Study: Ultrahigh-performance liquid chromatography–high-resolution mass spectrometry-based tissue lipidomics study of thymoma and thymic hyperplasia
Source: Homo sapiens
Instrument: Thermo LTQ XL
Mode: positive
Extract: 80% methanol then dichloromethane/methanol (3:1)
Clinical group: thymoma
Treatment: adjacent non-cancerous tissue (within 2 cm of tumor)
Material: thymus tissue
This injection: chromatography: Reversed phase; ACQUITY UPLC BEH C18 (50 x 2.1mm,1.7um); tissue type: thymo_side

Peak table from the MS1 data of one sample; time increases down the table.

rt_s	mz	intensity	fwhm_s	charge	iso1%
494	1143.922	1.4e4	11	-	-
494	761.405	1.3e4	10	-	-
494	780.059	1.1e4	13	-	-
494	315.527	9.1e3	11	-	-
494	283.548	7.7e3	13	-	-
495	768.551	6.7e4	13	1	49
495	564.534	6.2e4	12	1	39
495	760.510	4.8e4	9	-	-
495	760.420	3.1e4	12	1	42
495	906.608	1.3e4	11	-	-
495	618.436	1.3e4	11	-	-
496	760.696	4.7e4	12	1	36
496	761.524	4.5e4	11	-	-
496	760.455	3.6e4	10	3	78
496	761.488	2.6e4	13	-	-
496	761.684	2.0e4	15	-	-
496	429.471	1.9e4	11	-	-
496	729.554	1.9e4	13	-	-
496	761.439	1.8e4	12	3	94
496	760.298	1.3e4	12	1	68
496	761.202	1.3e4	9	2	132
496	749.532	1.2e4	9	-	-
496	771.623	1.1e4	9	-	-
496	760.949	1.0e4	12	2	125
496	199.974	9.8e3	13	-	-
496	315.530	8.8e3	12	-	-
496	798.540	4.7e4	13	1	41
496	760.322	2.2e4	6	2	87
496	429.465	2.2e4	10	-	-
496	760.798	2.2e4	12	2	50
496	190.399	2.1e4	17	-	-
496	761.394	1.8e4	9	3	87
496	760.960	1.6e4	10	2	113
496	771.575	1.4e4	9	2	99
496	338.333	1.4e4	9	-	-
496	779.557	1.2e4	13	-	-
496	618.427	1.1e4	19	-	-
496	241.576	9.9e3	16	-	-
497	190.149	4.7e4	18	-	-
497	198.111	4.6e4	11	-	-
497	760.814	2.1e4	14	2	49
497	273.494	2.0e4	11	-	-
497	760.334	1.8e4	12	2	141
497	399.769	1.8e4	16	-	-
497	876.551	1.7e4	13	-	-
497	754.534	1.3e4	14	-	-
497	763.030	1.3e4	15	-	-
497	761.191	1.2e4	9	-	-
497	890.654	1.1e4	9	-	-
497	1143.940	9.4e3	9	-	-
497	792.441	8.8e3	21	-	-
498	810.532	3.1e4	14	1	52
498	811.560	2.8e4	11	-	-
498	760.907	2.1e4	12	-	-
498	760.836	2.1e4	10	-	-
498	760.367	2.0e4	11	2	103
498	811.667	1.9e4	13	-	-
498	764.609	1.8e4	7	-	-
498	760.280	1.7e4	10	-	-
498	190.274	1.3e4	14	-	-
498	760.308	1.3e4	18	-	-
498	760.973	1.3e4	9	-	-
498	761.033	1.2e4	11	-	-
498	760.926	1.2e4	9	3	72
498	198.031	1.2e4	21	-	-
498	1144.926	1.1e4	21	1	62
498	196.252	1.1e4	10	-	-
499	760.512	5.2e4	8	-	-
499	810.677	3.4e4	14	1	37
499	811.680	2.0e4	8	-	-
499	820.618	1.2e4	12	-	-
499	810.738	1.1e4	16	-	-
500	760.499	5.0e4	14	1	55
500	760.669	4.8e4	19	1	45
500	811.564	3.6e4	7	1	31
500	762.625	3.3e4	13	-	-
500	199.982	2.8e4	10	-	-
500	770.622	2.0e4	7	-	-
500	844.535	1.6e4	18	1	63
500	795.572	1.5e4	16	-	-
500	839.624	1.4e4	14	-	-
500	761.016	1.1e4	9	-	-
500	766.714	7.1e3	7	-	-
501	202.653	2.4e4	12	-	-
501	796.585	1.4e4	17	2	80
501	187.126	1.2e4	11	-	-
501	202.904	1.2e4	12	-	-
501	724.547	9.8e3	7	-	-
501	198.192	8.5e3	13	-	-
501	761.005	8.4e3	13	-	-
501	760.263	8.3e3	4	-	-
502	761.537	4.6e4	14	-	-
502	760.679	3.8e4	21	1	57
502	762.561	2.3e4	11	-	-
502	848.555	2.3e4	15	1	81
502	799.913	1.4e4	7	-	-
502	104.070	9.5e3	23	-	-
502	926.569	8.8e3	6	-	-
502	719.607	8.7e3	8	-	-
502	198.107	7.6e3	6	-	-
